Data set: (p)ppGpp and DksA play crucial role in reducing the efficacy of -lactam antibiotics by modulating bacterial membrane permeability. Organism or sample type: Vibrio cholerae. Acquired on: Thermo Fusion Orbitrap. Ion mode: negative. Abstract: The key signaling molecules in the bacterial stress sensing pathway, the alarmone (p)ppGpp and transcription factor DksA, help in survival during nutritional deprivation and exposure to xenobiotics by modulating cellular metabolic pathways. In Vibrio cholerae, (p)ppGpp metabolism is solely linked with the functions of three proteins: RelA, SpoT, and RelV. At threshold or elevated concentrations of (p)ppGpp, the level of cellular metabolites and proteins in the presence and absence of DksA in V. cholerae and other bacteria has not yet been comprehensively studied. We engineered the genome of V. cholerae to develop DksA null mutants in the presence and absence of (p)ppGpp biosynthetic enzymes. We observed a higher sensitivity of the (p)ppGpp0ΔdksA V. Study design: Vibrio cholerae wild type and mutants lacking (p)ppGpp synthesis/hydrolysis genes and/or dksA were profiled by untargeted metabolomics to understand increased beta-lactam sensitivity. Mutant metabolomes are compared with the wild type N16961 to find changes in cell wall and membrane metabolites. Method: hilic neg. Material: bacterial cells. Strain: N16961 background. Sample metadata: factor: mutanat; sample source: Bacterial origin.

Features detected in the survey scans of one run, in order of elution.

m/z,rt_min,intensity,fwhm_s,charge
238.0044,4.45,4.2e4,46,1
144.0453,4.45,8.9e3,71,-
277.0153,4.45,8.3e3,35,-
158.9390,4.45,7.6e3,124,-
403.9247,4.45,6.6e3,23,-
285.0828,4.45,6.3e3,30,-
344.1830,4.45,5.8e3,27,-
344.9314,4.45,5.3e3,7,-
192.9586,4.45,5.1e3,28,-
147.0450,4.48,4.8e4,32,-
132.0300,4.48,1.7e4,7,-
159.0661,4.48,1.4e4,14,-
401.1497,4.48,6.5e3,23,-
216.9078,4.48,5.0e3,19,-
214.0488,4.51,3.6e4,39,-
201.9679,4.51,3.1e4,9,-
248.0332,4.51,2.9e4,46,-
185.9939,4.51,1.7e4,7,-
203.9649,4.51,1.2e4,7,-
336.0952,4.51,1.2e4,32,-
329.9922,4.51,8.8e3,23,-
102.0276,4.51,7.6e3,41,-
165.0225,4.51,6.5e3,57,-
131.0712,4.51,6.4e3,101,-
314.8851,4.51,5.8e3,44,-
213.1245,4.51,5.8e3,32,-
385.8698,4.51,5.4e3,9,-
284.0817,4.54,2.4e4,27,-
302.0070,4.54,1.5e4,57,-
173.0819,4.54,1.5e4,11,-
300.0090,4.54,1.4e4,53,-
202.0721,4.54,9.1e3,32,-
387.8669,4.54,6.2e3,18,-
201.0769,4.54,6.1e3,18,-
257.2399,4.54,5.4e3,179,-
147.0450,4.57,5.1e4,12,-
262.0489,4.57,2.7e4,43,-
217.1194,4.57,2.2e4,18,-
267.0917,4.57,1.0e4,25,-
156.0665,4.57,9.8e3,14,-
72.0089,4.57,8.1e3,67,-
421.1467,4.57,7.9e3,9,-
542.7710,4.57,6.7e3,16,-
232.0592,4.57,6.4e3,19,-
246.0749,4.57,5.6e3,43,-
394.9056,4.60,1.4e4,23,-
356.1200,4.60,8.3e3,16,-
689.7220,4.60,8.2e3,7,-
691.7187,4.60,6.8e3,12,-
563.8383,4.60,6.4e3,9,-
452.8644,4.60,5.1e3,16,-
165.0686,4.60,4.9e3,25,-
135.0297,4.63,3.4e4,27,-
83.0136,4.63,5.5e3,16,-
577.1072,4.63,5.1e3,25,-
257.0565,4.66,1.4e4,50,-
468.8383,4.66,1.3e4,21,-
447.1635,4.66,1.3e4,14,-
100.0402,4.66,1.1e4,44,-
133.0152,4.66,1.1e4,9,-
485.1196,4.66,8.1e3,11,-
673.1743,4.66,7.4e3,7,-
148.0484,4.66,6.2e3,37,-
151.0399,4.66,5.6e3,27,-
825.8626,4.66,5.5e3,9,-
586.1418,4.66,5.2e3,11,-
130.0697,4.66,4.9e3,11,-
288.1565,4.69,3.7e4,11,-
676.0003,4.69,2.5e4,18,1
503.1746,4.69,2.3e4,14,1
466.8410,4.69,1.3e4,19,-
244.1304,4.69,1.2e4,12,-
324.1333,4.69,1.1e4,9,-
256.0090,4.69,6.1e3,44,-
642.0208,4.69,6.0e3,9,-
283.0689,4.72,2.3e4,11,-
351.1775,4.72,1.9e4,32,-
303.0019,4.72,1.6e4,18,-
329.0047,4.72,1.4e4,18,-
715.9538,4.72,7.3e3,14,-
959.0924,4.72,6.6e3,12,-
214.9600,4.72,5.9e3,30,-
345.9949,4.72,5.9e3,16,-
171.0063,4.72,5.3e3,12,-
602.0678,4.75,5.0e4,16,1
228.0645,4.75,4.6e4,39,-
466.1333,4.75,4.3e4,14,1
491.0939,4.75,3.4e4,11,-
566.0910,4.75,3.0e4,16,-
343.0203,4.75,2.9e4,16,-
811.2269,4.75,2.7e4,12,1
529.0496,4.75,2.3e4,12,-
413.1792,4.75,1.5e4,18,-
152.9957,4.75,1.1e4,18,-
282.1418,4.75,9.5e3,25,-
602.9826,4.75,9.3e3,9,-
751.9305,4.75,9.1e3,16,-
812.1413,4.75,8.7e3,9,-
679.9951,4.75,8.0e3,14,-
660.0261,4.75,7.1e3,14,-
310.1510,4.75,6.7e3,12,-
525.0677,4.75,6.2e3,19,-
470.8356,4.75,5.4e3,18,-
99.0450,4.75,4.9e3,39,-
149.0454,4.78,2.7e4,23,-
677.9973,4.78,2.1e4,18,-
160.0614,4.78,1.8e4,16,-
451.1351,4.78,1.8e4,18,-
392.9085,4.78,1.7e4,25,-
462.1480,4.78,1.4e4,25,-
885.1594,4.78,1.1e4,14,-
212.0905,4.78,1.1e4,34,-
640.0237,4.78,1.0e4,14,-
749.9329,4.78,8.6e3,16,-
586.0934,4.78,8.5e3,11,-
169.8771,4.78,7.4e3,28,-
376.9345,4.78,6.8e3,16,-
143.0348,4.81,1.9e4,32,-
218.0333,4.81,1.3e4,37,-
327.0465,4.81,9.2e3,14,-
713.9562,4.81,6.8e3,14,-
304.9990,4.81,6.6e3,16,-
231.0277,4.84,7.5e3,19,-
338.1094,4.87,3.0e4,11,-
99.0086,4.87,2.2e4,14,-
282.1442,4.87,1.2e4,19,-
400.1111,4.87,1.2e4,12,-
363.1201,4.87,9.0e3,14,-
474.0436,4.87,7.0e3,7,-
263.0887,4.87,6.7e3,48,-
282.0298,4.90,9.3e3,21,-
448.0489,4.90,6.2e3,27,-
886.2238,4.90,5.9e3,12,-
364.0877,4.93,3.3e4,27,-
625.1974,4.93,2.8e4,23,1
350.0719,4.93,2.5e4,27,-
611.1817,4.93,2.5e4,23,-
439.9785,4.93,2.5e4,28,-
464.0229,4.93,2.3e4,27,-
453.9941,4.93,1.8e4,27,-
133.0154,4.93,1.5e4,19,-
413.9758,4.93,1.4e4,30,-
147.0297,4.93,1.3e4,16,-
507.8767,4.93,1.2e4,35,-
788.9716,4.93,1.1e4,12,-
478.0386,4.93,1.1e4,27,-
661.0910,4.93,1.0e4,11,-
701.1093,4.93,9.6e3,21,-
786.9743,4.93,9.5e3,16,-
679.0802,4.93,9.1e3,23,-
623.1348,4.93,8.5e3,21,-
424.0046,4.93,7.2e3,30,-
433.9444,4.93,7.2e3,34,-
537.9557,4.93,7.1e3,28,-
93.0344,4.93,6.5e3,135,-
527.9267,4.93,6.1e3,12,-
639.1090,4.96,5.7e4,25,1
187.0724,4.96,5.1e4,9,-
677.0648,4.96,3.3e4,23,1
328.0900,4.96,3.1e4,27,-
340.0431,4.96,3.0e4,30,-
749.0183,4.96,2.8e4,16,1
713.0417,4.96,2.8e4,25,-
345.0802,4.96,2.6e4,32,-
715.0388,4.96,2.0e4,25,1
450.0073,4.96,1.6e4,30,-
441.9758,4.96,1.5e4,30,-
319.0584,4.96,1.5e4,28,-
824.9486,4.96,1.3e4,11,-
489.9055,4.96,1.3e4,18,-
687.0936,4.96,1.2e4,23,-
898.8817,4.96,1.2e4,12,-
587.1582,4.96,1.1e4,23,-
342.0402,4.96,1.1e4,28,-
106.0409,4.96,1.0e4,119,-
750.9972,4.96,1.0e4,14,-
659.1117,4.96,9.5e3,12,-
628.1721,4.96,9.3e3,21,-
539.1513,4.96,9.1e3,28,-
735.0417,4.96,8.7e3,14,-
455.9915,4.96,8.5e3,21,-
733.0445,4.96,8.2e3,12,-
848.2684,4.96,8.1e3,9,-
826.9461,4.96,7.8e3,7,-
227.0562,4.96,7.5e3,11,-
922.2006,4.96,6.4e3,19,-
661.1085,4.96,6.0e3,21,-
342.1056,4.96,5.9e3,19,-
271.0687,4.96,5.7e3,19,-
771.0002,4.96,5.7e3,11,-
772.9972,4.96,5.7e3,9,-
529.9240,4.96,5.4e3,12,-
438.0203,4.96,5.4e3,19,-
486.0237,4.96,5.3e3,16,-
429.9497,4.99,4.0e4,32,1
753.0130,4.99,1.5e4,16,-
258.1349,4.99,1.2e4,9,-
487.9083,4.99,1.2e4,14,-
451.9496,4.99,9.7e3,23,-
822.9511,4.99,9.4e3,25,-
350.0512,4.99,8.4e3,7,-
896.8829,4.99,5.6e3,27,-
419.0129,4.99,5.3e3,34,-
513.9111,4.99,5.0e3,12,-
465.9263,5.02,5.0e4,34,1
505.8794,5.02,3.4e4,18,-
503.8823,5.02,3.3e4,14,-
469.9207,5.02,2.3e4,21,-
230.0671,5.02,1.9e4,12,-
579.8121,5.02,1.5e4,18,-
415.9730,5.02,1.1e4,32,-
900.8783,5.02,1.0e4,11,-
376.0199,5.02,9.0e3,37,-
525.8822,5.02,8.3e3,27,-
371.2189,5.02,7.2e3,9,-
653.7453,5.02,6.6e3,9,-
360.0124,5.02,5.9e3,12,-
283.3497,5.02,5.1e3,7,-
541.8564,5.04,2.3e4,14,-
412.0911,5.04,1.6e4,16,-
689.7215,5.04,1.6e4,9,-
543.8536,5.04,1.5e4,11,-
691.7185,5.04,1.5e4,9,-
615.7891,5.04,1.4e4,12,-
392.9973,5.04,1.4e4,27,-
539.8591,5.04,1.3e4,18,-
449.9526,5.04,1.3e4,21,-
173.0567,5.04,1.2e4,7,-
577.8149,5.04,1.1e4,12,-
617.7861,5.04,1.0e4,18,-
581.8096,5.04,1.0e4,14,-
563.8380,5.04,9.2e3,14,-
673.7477,5.04,8.2e3,11,-
414.0883,5.04,7.9e3,11,-
191.0561,5.04,7.9e3,46,-
613.7917,5.04,7.3e3,12,-
599.8150,5.04,6.4e3,14,-
561.8410,5.04,6.2e3,18,-
85.0041,5.04,5.8e3,14,-
187.1088,5.04,5.7e3,16,-
729.6752,5.04,5.3e3,12,-
201.1245,5.07,2.0e4,7,-
415.2202,5.07,7.0e3,18,-
130.9573,5.07,6.8e3,43,-
110.0246,5.07,5.0e3,18,-
686.1420,5.10,3.2e4,11,-
284.0816,5.10,2.0e4,11,-
369.1339,5.10,1.3e4,7,-
102.9567,5.10,1.3e4,25,-
342.5674,5.10,9.2e3,11,-
290.8405,5.10,8.1e3,39,-
516.2679,5.10,7.3e3,11,-
224.1657,5.10,6.6e3,115,-
274.1412,5.10,6.6e3,7,-
266.7961,5.10,6.2e3,20,-
113.0606,5.13,6.8e3,138,-
380.8894,5.13,6.5e3,154,-
223.0015,5.16,1.8e4,9,-
296.9342,5.16,1.5e4,9,-
554.4949,5.16,1.2e4,18,-
136.8629,5.16,1.1e4,39,-
924.4873,5.16,8.9e3,21,2
137.9178,5.16,7.1e3,34,-
175.0724,5.16,6.5e3,20,-
121.9439,5.16,6.3e3,23,-
300.8694,5.16,6.3e3,37,-
125.8995,5.16,5.1e3,50,-
157.1233,5.19,4.0e4,37,-
134.8660,5.19,1.8e4,36,-
240.7933,5.19,1.7e4,27,-
160.8436,5.19,1.3e4,20,-
208.9346,5.19,1.3e4,11,-
300.7492,5.19,9.4e3,25,-
168.8575,5.19,8.5e3,29,-
177.8447,5.19,6.9e3,27,-
988.1090,5.19,6.7e3,16,-
219.8554,5.19,5.8e3,27,-
153.0304,5.19,4.9e3,11,-
145.0505,5.22,6.0e4,11,-
256.7672,5.22,5.9e4,29,-
153.8685,5.22,5.9e4,29,-
116.9284,5.22,5.8e4,43,-
247.0405,5.22,5.2e4,14,-
243.0624,5.22,4.9e4,7,-
184.8314,5.22,4.8e4,29,-
204.0336,5.22,4.8e4,7,-
330.6999,5.22,4.7e4,16,-
182.8345,5.22,4.7e4,32,-
260.7615,5.22,4.5e4,18,-
316.7230,5.22,4.1e4,25,-
406.6296,5.22,3.8e4,16,-
112.8959,5.22,3.5e4,27,-
222.9680,5.22,3.2e4,11,-
242.7903,5.22,2.9e4,18,-
408.6269,5.22,2.9e4,20,-
482.5594,5.22,2.8e4,18,-
165.0404,5.22,2.7e4,43,-
209.0667,5.22,2.6e4,18,-
166.8349,5.22,2.4e4,7,-
158.8466,5.22,2.4e4,14,-
480.5622,5.22,2.2e4,20,-
259.8163,5.22,2.1e4,14,-
540.5177,5.22,2.0e4,14,-
484.5567,5.22,2.0e4,18,-
161.8423,5.22,1.8e4,13,-
119.9468,5.22,1.7e4,27,-
556.4921,5.22,1.7e4,18,-
466.5851,5.22,1.7e4,16,-
558.4892,5.22,1.7e4,14,-
392.6525,5.22,1.7e4,18,-
464.5877,5.22,1.6e4,11,-
404.6325,5.22,1.6e4,20,-
704.3573,5.22,1.3e4,11,-
692.3779,5.22,1.3e4,16,-
690.3810,5.22,1.3e4,21,-
146.8666,5.22,1.2e4,7,-
468.5826,5.22,1.2e4,21,-
542.5152,5.22,1.2e4,14,-
244.7876,5.22,1.2e4,20,-
630.4248,5.22,1.2e4,18,-
311.0999,5.22,1.2e4,12,-
706.3548,5.22,1.1e4,14,-
202.9604,5.22,1.1e4,9,-
478.5651,5.22,1.1e4,14,-
538.5207,5.22,1.1e4,20,-
262.7589,5.22,1.1e4,23,-
186.8285,5.22,1.1e4,37,-
616.4483,5.22,1.1e4,20,-
176.8433,5.22,1.0e4,11,-
632.4222,5.22,1.0e4,21,-
394.6500,5.22,1.0e4,25,-
560.4869,5.22,9.5e3,13,-
166.8331,5.22,9.0e3,18,-
614.4512,5.22,8.8e3,20,-
166.8605,5.22,8.4e3,27,-
628.4278,5.22,8.0e3,20,-
229.0299,5.22,8.0e3,25,-
302.7463,5.22,8.0e3,20,-
486.5540,5.22,7.8e3,21,-
672.4108,5.22,7.4e3,20,-
157.8625,5.22,6.9e3,32,-
210.9315,5.22,6.6e3,18,-
178.9429,5.22,6.6e3,41,-
462.5937,5.22,6.5e3,14,-
612.4546,5.22,6.4e3,11,-
219.8455,5.22,6.3e3,25,-
674.4075,5.22,6.3e3,20,-
298.7520,5.22,6.2e3,21,-
412.6217,5.22,5.9e3,18,-
974.1316,5.22,5.8e3,9,-
376.6788,5.22,5.8e3,11,-
694.3757,5.22,5.8e3,13,-
634.4197,5.22,5.6e3,11,-
265.0945,5.22,5.3e3,7,-
470.5801,5.22,5.3e3,13,-
173.0043,5.22,4.9e3,11,-
255.8222,5.25,5.7e4,20,-
155.8655,5.25,3.6e4,29,-
227.1402,5.25,3.3e4,9,-
258.1461,5.25,2.9e4,9,-
318.7202,5.25,2.5e4,29,-
336.6915,5.25,2.2e4,21,-
314.7260,5.25,2.1e4,23,-
390.6552,5.25,1.5e4,20,-
410.6241,5.25,1.5e4,18,-
375.0702,5.25,1.3e4,16,-
112.8969,5.25,1.2e4,29,-
688.3838,5.25,1.1e4,14,-
96.9219,5.25,1.0e4,30,-
310.9943,5.25,1.0e4,25,-
263.8896,5.25,8.9e3,25,-
708.3524,5.25,8.6e3,18,-
221.8524,5.25,8.5e3,20,-
154.8686,5.25,8.0e3,25,-
686.3872,5.25,7.7e3,21,-
221.8425,5.25,7.4e3,14,-
146.9658,5.25,6.5e3,23,-
221.9707,5.25,5.6e3,7,-
972.1346,5.25,5.6e3,9,-
544.5130,5.25,5.4e3,16,-
338.6891,5.25,5.2e3,18,-
172.8425,5.25,5.0e3,11,-
702.3605,5.25,4.9e3,14,-
136.8919,5.28,4.4e4,5,-
221.9764,5.28,3.9e4,18,-
246.0209,5.28,2.5e4,20,-
135.9208,5.28,2.4e4,27,-
232.0052,5.28,1.6e4,20,-
261.8926,5.28,9.7e3,23,-
143.9155,5.28,9.3e3,37,-
156.8656,5.28,5.7e3,20,-
179.8418,5.28,5.5e3,25,-
193.8156,5.31,1.5e4,16,-
206.0024,5.31,1.4e4,20,-
223.9736,5.31,1.1e4,16,-
320.7175,5.31,1.1e4,27,-
314.7311,5.31,9.8e3,23,-
168.9141,5.31,8.1e3,39,-
272.0626,5.31,7.8e3,12,-
312.7338,5.31,7.6e3,23,-
